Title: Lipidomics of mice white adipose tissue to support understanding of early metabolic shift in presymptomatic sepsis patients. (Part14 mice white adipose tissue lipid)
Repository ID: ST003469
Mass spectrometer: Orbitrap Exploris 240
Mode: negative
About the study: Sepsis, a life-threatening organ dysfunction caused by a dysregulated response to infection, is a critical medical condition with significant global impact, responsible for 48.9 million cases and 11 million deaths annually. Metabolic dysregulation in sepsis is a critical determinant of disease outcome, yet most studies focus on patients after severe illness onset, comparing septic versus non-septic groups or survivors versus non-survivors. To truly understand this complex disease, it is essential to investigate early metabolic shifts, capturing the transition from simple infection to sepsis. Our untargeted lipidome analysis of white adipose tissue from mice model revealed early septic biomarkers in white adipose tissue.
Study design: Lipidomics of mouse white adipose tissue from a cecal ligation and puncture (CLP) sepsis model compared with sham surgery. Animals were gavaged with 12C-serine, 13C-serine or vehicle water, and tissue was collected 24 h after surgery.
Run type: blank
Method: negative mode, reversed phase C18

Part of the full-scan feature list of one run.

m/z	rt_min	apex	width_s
521.846	3.11	3.3e4	19
371.840	3.11	2.8e4	11
722.795	3.13	2.7e4	13
626.253	3.14	2.8e4	9
473.270	3.15	5.1e4	3
492.194	3.15	4.8e4	3
541.148	3.15	4.1e4	3
480.170	3.15	3.3e4	3
588.820	3.15	2.5e4	9
486.160	3.16	5.2e4	3
247.840	3.16	3.4e4	7
506.133	3.16	3.2e4	30
465.247	3.16	3.0e4	25
564.147	3.16	2.5e4	3
819.066	3.16	2.5e4	13
291.200	3.17	3.8e4	43
622.855	3.17	2.6e4	4
569.845	3.17	2.5e4	15
458.861	3.17	2.5e4	74
495.108	3.18	4.4e4	59
515.115	3.18	2.5e4	3
643.987	3.19	2.9e4	4
666.060	3.20	3.1e4	14
635.091	3.20	2.6e4	3
379.156	3.23	3.1e4	13
455.140	3.23	2.4e4	12
676.031	3.24	4.4e4	3
674.032	3.24	3.8e4	5
665.137	3.24	3.3e4	3
672.027	3.24	2.8e4	16
661.997	3.25	3.9e4	11
651.104	3.25	3.7e4	11
293.179	3.25	3.6e4	11
660.825	3.25	2.6e4	10
641.776	3.25	2.6e4	21
393.172	3.25	2.6e4	19
660.000	3.26	4.0e4	22
535.289	3.26	3.4e4	34
523.988	3.26	2.7e4	10
768.791	3.26	2.6e4	14
670.029	3.27	4.1e4	7
671.029	3.27	3.1e4	7
850.058	3.27	2.7e4	3
566.835	3.27	2.5e4	40
514.164	3.28	5.1e4	16
848.059	3.28	4.3e4	3
445.085	3.30	2.7e4	19
490.112	3.30	2.7e4	20
755.760	3.30	2.4e4	8
272.959	3.31	2.8e4	5
836.778	3.31	2.5e4	22
381.858	3.32	2.7e4	34
745.047	3.34	2.7e4	4
214.783	3.35	2.7e4	30
576.175	3.35	2.4e4	22
254.924	3.36	2.3e4	11
346.881	3.37	2.8e4	27
520.832	3.37	2.8e4	11
331.979	3.37	2.4e4	83
515.115	3.37	2.3e4	4
324.882	3.37	2.3e4	7
491.359	3.38	2.3e4	9
493.111	3.39	4.8e4	46
679.945	3.39	4.4e4	4
635.759	3.39	3.6e4	19
513.169	3.39	3.4e4	66
233.930	3.39	2.9e4	37
229.882	3.39	2.9e4	30
212.929	3.39	2.8e4	73
405.864	3.40	2.4e4	4
460.876	3.40	2.3e4	9
306.859	3.42	2.7e4	19
631.818	3.44	2.7e4	11
384.875	3.44	2.4e4	21
801.140	3.45	2.3e4	5
500.141	3.46	3.2e4	54
651.104	3.46	2.9e4	3
622.857	3.46	2.4e4	29
437.848	3.46	2.4e4	19
465.247	3.47	3.2e4	8
576.802	3.47	3.0e4	42
628.807	3.47	3.0e4	42
436.816	3.47	2.6e4	10
589.833	3.47	2.5e4	9
243.947	3.47	2.3e4	13
621.788	3.47	2.3e4	19
515.115	3.48	2.6e4	4
544.184	3.49	4.8e4	14
305.900	3.50	2.4e4	35
329.085	3.51	2.4e4	12
462.117	3.52	2.9e4	17
606.195	3.55	3.0e4	21
806.194	3.55	2.3e4	8
514.893	3.56	3.1e4	26
213.870	3.56	3.0e4	15
298.156	3.56	2.6e4	11
355.158	3.57	2.4e4	19
395.909	3.57	2.4e4	32
490.113	3.59	2.8e4	11
689.974	3.59	2.6e4	3
248.849	3.62	3.0e4	23
722.795	3.63	3.0e4	60
634.760	3.64	3.0e4	8
211.949	3.64	2.4e4	8
755.761	3.64	2.3e4	7
680.757	3.64	2.3e4	30
566.836	3.67	2.9e4	3
492.830	3.68	2.9e4	3
411.881	3.68	2.9e4	41
617.226	3.68	2.6e4	11
606.195	3.69	2.4e4	5
635.761	3.70	3.0e4	3
241.883	3.71	3.2e4	40
626.253	3.71	2.8e4	72
316.887	3.72	4.5e4	50
277.821	3.72	3.6e4	20
343.910	3.72	3.1e4	55
589.833	3.72	2.8e4	15
210.884	3.72	2.7e4	48
450.844	3.72	2.7e4	19
316.948	3.73	4.1e4	13
379.936	3.73	3.8e4	10
436.877	3.73	3.5e4	15
564.148	3.73	2.6e4	30
621.787	3.73	2.4e4	5
584.206	3.73	2.3e4	17
719.149	3.74	5.0e4	3
211.831	3.74	3.9e4	9
868.048	3.74	3.8e4	3
371.840	3.74	3.7e4	5
748.745	3.74	3.2e4	5
437.814	3.74	3.0e4	15
603.810	3.74	2.7e4	58
1025.251	3.74	2.5e4	4
221.851	3.74	2.4e4	13
721.147	3.75	5.1e4	4
867.128	3.75	4.9e4	3
387.097	3.75	4.7e4	11
886.054	3.75	3.6e4	4
716.776	3.75	2.3e4	11
458.861	3.77	2.9e4	28
686.773	3.77	2.6e4	32
227.494	3.77	2.5e4	9
203.060	3.78	2.6e4	8
436.816	3.79	2.6e4	25
384.875	3.81	2.8e4	6
736.015	3.81	2.7e4	17
521.846	3.81	2.3e4	13
768.791	3.84	2.7e4	38
635.760	3.84	2.5e4	9
745.138	3.85	3.8e4	7
880.215	3.85	2.6e4	5
395.909	3.87	2.6e4	22
608.193	3.87	2.6e4	13
563.833	3.88	2.3e4	11
227.492	3.89	2.3e4	19
660.824	3.90	2.6e4	51
564.829	3.90	2.3e4	11
214.783	3.92	2.3e4	11
208.936	3.93	2.6e4	28
234.912	3.93	2.4e4	11
466.161	3.95	2.8e4	27
606.196	3.95	2.8e4	15
393.171	3.97	2.4e4	43
490.112	3.98	2.7e4	23
661.997	3.98	2.6e4	14
535.289	3.98	2.5e4	17
384.196	4.01	2.9e4	4
385.892	4.01	2.8e4	18
212.882	4.01	2.4e4	7
491.830	4.01	2.3e4	29
442.110	4.02	3.6e4	6
457.879	4.02	2.8e4	17
495.221	4.02	2.8e4	4
402.163	4.02	2.4e4	5
468.186	4.03	3.0e4	4
800.142	4.03	2.7e4	14
504.116	4.03	2.7e4	5
541.016	4.03	2.5e4	7
411.881	4.03	2.3e4	13
307.936	4.04	4.6e4	35
595.122	4.04	3.7e4	166
612.769	4.04	2.5e4	5
355.158	4.04	2.3e4	17
492.831	4.05	2.7e4	27
625.803	4.06	3.5e4	46
806.196	4.06	2.5e4	4
686.773	4.08	2.9e4	19
922.077	4.09	2.6e4	3
458.129	4.09	2.5e4	63
734.019	4.09	2.4e4	6
661.997	4.10	2.9e4	30
246.965	4.10	2.3e4	29
659.999	4.11	2.5e4	10
634.761	4.12	3.3e4	25
525.866	4.12	2.5e4	6
227.796	4.13	4.8e4	26
728.034	4.13	3.5e4	4
262.857	4.13	3.4e4	42
256.940	4.13	3.2e4	17
